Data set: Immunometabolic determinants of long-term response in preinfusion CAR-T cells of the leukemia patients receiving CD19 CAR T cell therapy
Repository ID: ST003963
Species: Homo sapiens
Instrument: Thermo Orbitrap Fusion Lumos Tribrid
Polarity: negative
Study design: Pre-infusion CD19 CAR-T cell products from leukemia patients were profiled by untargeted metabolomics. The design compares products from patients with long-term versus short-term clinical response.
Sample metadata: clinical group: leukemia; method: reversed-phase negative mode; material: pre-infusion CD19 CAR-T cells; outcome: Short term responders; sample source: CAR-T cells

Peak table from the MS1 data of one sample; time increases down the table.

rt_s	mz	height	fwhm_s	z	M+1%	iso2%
4	768.638	1.4e5	6	1	32	-
4	670.658	1.3e5	6	-	-	-
4	704.648	1.2e5	6	-	-	-
4	474.782	1.2e5	6	-	-	-
4	586.692	1.2e5	8	1	24	30
4	264.874	1.1e5	8	-	-	-
4	398.760	1.1e5	8	-	-	-
4	325.854	1.1e5	8	-	-	-
4	320.887	1.0e5	20	-	-	-
4	551.727	1.0e5	7	-	-	-
4	550.729	9.8e4	5	-	-	-
4	105.936	9.8e4	12	-	-	-
4	770.585	9.8e4	5	-	-	-
4	846.581	9.7e4	5	-	-	-
4	620.712	9.2e4	7	-	-	-
4	103.920	9.1e4	23	-	-	-
4	218.869	9.0e4	6	-	-	-
4	626.649	8.7e4	5	-	-	-
4	324.835	8.4e4	11	-	-	-
4	115.040	8.2e4	23	-	-	-
4	771.581	7.8e4	6	-	-	-
4	294.870	7.4e4	10	-	-	-
4	279.861	7.3e4	6	-	-	-
4	449.793	7.1e4	10	-	-	-
4	260.863	7.1e4	8	-	-	-
4	475.781	7.1e4	7	-	-	-
4	185.934	7.1e4	6	-	-	-
4	434.806	7.0e4	7	1	25	-
4	442.750	6.9e4	5	-	-	-
4	732.623	6.9e4	5	-	-	-
4	412.785	6.8e4	5	-	-	-
4	621.711	6.6e4	6	-	-	-
4	840.569	6.4e4	6	-	-	-
4	100.954	6.4e4	11	-	-	-
4	338.840	6.3e4	8	-	-	-
4	1064.443	6.2e4	3	-	-	-
4	478.797	6.2e4	4	-	-	-
4	419.802	6.0e4	6	-	-	-
4	542.696	5.5e4	6	-	-	-
4	690.621	5.4e4	6	-	-	-
4	114.020	5.4e4	15	-	-	-
4	439.808	5.4e4	6	-	-	-
4	665.659	5.3e4	6	-	-	-
4	676.652	5.1e4	5	-	-	-
5	201.684	1.6e5	9	-	-	-
5	147.939	1.3e5	12	-	-	-
5	121.030	1.1e5	47	-	-	-
5	135.045	8.2e4	16	-	-	-
5	916.516	7.5e4	5	1	81	-
5	152.905	6.5e4	11	-	-	-
5	300.832	6.1e4	7	-	-	-
5	347.873	5.6e4	10	-	-	-
5	364.799	5.6e4	5	-	-	-
5	129.056	5.5e4	49	-	-	-
5	353.849	2.8e5	8	-	-	-
5	404.847	2.4e5	10	1	12	20
5	472.761	2.3e5	8	1	21	48
5	544.691	1.9e5	6	1	26	53
5	466.816	1.1e5	9	-	-	-
5	618.765	5.5e4	10	-	-	-
6	145.942	2.0e5	21	-	-	-
6	196.895	1.6e5	14	-	-	-
6	202.472	1.5e5	7	-	-	-
6	567.728	1.5e5	8	-	-	-
6	339.859	7.0e4	13	-	-	-
6	571.711	6.4e4	6	-	-	-
6	148.943	5.7e4	11	-	-	-
6	406.811	5.3e4	5	-	-	-
6	298.835	1.6e5	10	-	-	-
6	202.102	1.3e5	8	-	-	-
6	163.929	1.2e5	15	-	-	-
6	202.109	9.0e4	8	-	-	-
6	190.939	7.8e4	10	-	-	-
6	472.834	6.8e4	17	-	-	-
6	336.883	6.6e4	8	-	-	-
6	336.878	5.4e4	9	-	-	-
6	470.765	5.2e4	7	-	-	-
7	141.031	7.4e4	46	-	-	-
7	146.945	5.9e4	7	-	-	-
7	146.946	5.4e4	7	-	-	-
7	202.096	2.4e5	15	-	-	-
7	342.854	5.8e4	15	-	-	-
8	182.897	1.9e5	16	-	-	-
8	258.916	1.8e5	22	-	-	-
8	325.834	8.1e4	12	-	-	-
8	202.048	1.1e5	5	-	-	-
8	817.579	1.0e5	7	1	29	38
8	202.106	1.0e5	12	-	-	-
8	201.352	7.3e4	10	-	-	-
8	202.809	6.6e4	10	-	-	-
8	102.934	5.5e4	40	-	-	-
8	154.015	5.3e4	22	-	-	-
9	112.999	3.4e5	5	-	-	-
9	106.944	9.0e4	42	-	-	-
9	224.909	8.4e4	15	-	-	-
9	598.721	6.9e4	10	-	-	-
9	138.020	6.2e4	48	-	-	-
9	436.785	6.2e4	10	-	-	-
9	137.025	5.7e4	48	-	-	-
9	152.036	5.3e4	38	-	-	-
10	207.918	3.3e5	16	-	-	-
10	451.792	1.8e5	14	-	-	-
10	671.650	1.6e5	11	-	-	-
10	525.716	5.4e4	8	-	-	-
10	603.715	5.4e4	15	-	-	-
10	136.910	3.2e5	19	-	-	-
10	138.907	1.1e5	16	-	-	-
10	597.722	1.1e5	10	-	-	-
10	299.825	6.3e4	25	-	-	-
10	304.857	6.0e4	12	-	-	-
11	112.999	3.3e5	3	-	-	-
11	128.035	1.2e5	49	-	-	-
11	246.864	7.4e4	31	-	-	-
11	113.025	7.3e4	48	-	-	-
11	172.868	5.8e4	15	-	-	-
11	111.020	1.2e5	49	-	-	-
11	362.784	1.0e5	13	-	-	-
11	148.919	8.8e4	45	-	-	-
11	159.887	5.7e4	18	-	-	-
11	128.878	5.2e4	19	-	-	-
12	305.861	2.7e5	26	-	-	-
12	521.774	2.5e5	20	1	15	28
12	290.854	2.0e5	35	-	-	-
12	297.827	1.8e5	25	-	-	-
12	601.718	1.4e5	13	-	-	-
12	197.891	1.3e5	16	-	-	-
12	656.716	1.3e5	17	1	31	-
12	667.705	1.1e5	12	-	-	-
12	443.758	9.5e4	15	-	-	-
12	170.871	8.7e4	19	-	-	-
12	716.645	7.5e4	13	-	-	-
12	654.646	6.8e4	10	-	-	-
12	127.015	1.8e5	51	-	-	-
12	466.795	1.3e5	17	-	-	-
12	494.790	1.3e5	18	1	36	-
12	420.790	8.6e4	15	-	-	-
12	457.784	8.5e4	28	-	-	-
12	582.715	6.1e4	11	-	-	-
12	519.779	5.4e4	19	-	-	-
12	162.042	5.2e4	47	-	-	-
13	202.057	2.7e5	8	-	-	-
13	570.714	9.6e4	19	-	-	-
14	153.900	5.3e4	16	-	-	-
14	136.863	1.4e5	17	-	-	-
14	263.866	1.4e5	23	-	-	-
14	452.790	9.7e4	18	-	-	-
14	611.718	7.6e4	19	-	-	-
14	126.881	7.4e4	19	-	-	-
14	324.846	5.8e4	26	-	-	-
15	126.905	2.8e5	33	-	-	-
15	135.051	9.5e4	48	-	-	-
15	149.025	6.8e4	35	-	-	-
15	123.009	5.1e4	48	-	-	-
15	112.999	3.4e5	7	-	-	-
15	644.715	6.6e4	19	-	-	-
15	128.010	5.3e4	47	-	-	-
16	496.789	1.3e5	28	-	-	-
16	511.792	5.6e4	24	-	-	-
17	202.090	4.1e5	27	-	-	-
17	134.866	3.4e5	17	-	-	-
17	465.787	6.6e4	23	-	-	-
18	202.048	8.4e4	5	-	-	-
19	156.895	9.4e4	45	-	-	-
20	162.894	1.5e5	44	-	-	-
20	257.914	8.8e4	40	-	-	-
20	217.861	6.9e4	39	-	-	-
20	469.781	2.9e5	36	-	-	-
20	306.859	1.2e5	38	-	-	-
20	615.712	1.0e5	32	1	24	-
20	274.859	6.0e4	37	-	-	-
20	441.787	5.7e4	34	-	-	-
21	375.844	1.9e5	31	-	-	-
21	184.890	5.6e4	42	-	-	-
22	112.999	3.3e5	2	-	-	-
22	129.019	9.0e4	48	-	-	-
23	239.903	2.4e5	39	-	-	-
23	118.927	1.5e5	13	-	-	-
23	566.772	6.9e4	33	-	-	-
23	201.999	6.8e4	17	-	-	-
23	492.771	6.7e4	30	-	-	-
23	137.036	6.3e4	48	-	-	-
23	161.894	6.2e4	42	-	-	-
23	116.931	5.7e4	15	-	-	-
23	497.788	5.7e4	35	-	-	-
23	123.947	3.8e5	2	-	-	-
23	199.900	1.4e5	31	-	-	-
23	348.860	7.9e4	35	-	-	-
23	241.892	7.5e4	34	-	-	-
23	141.913	6.0e4	30	-	-	-
23	187.889	6.0e4	45	-	-	-
23	158.893	5.5e4	42	-	-	-
24	407.782	1.4e5	33	-	-	-
24	116.035	5.7e4	47	-	-	-
24	201.686	1.2e5	9	-	-	-
24	198.938	1.2e5	47	-	-	-
24	159.894	1.0e5	44	-	-	-
24	164.896	6.2e4	39	-	-	-
25	197.903	3.8e5	29	-	-	-
25	123.947	3.8e5	3	-	-	-
25	137.899	1.2e5	31	-	-	-
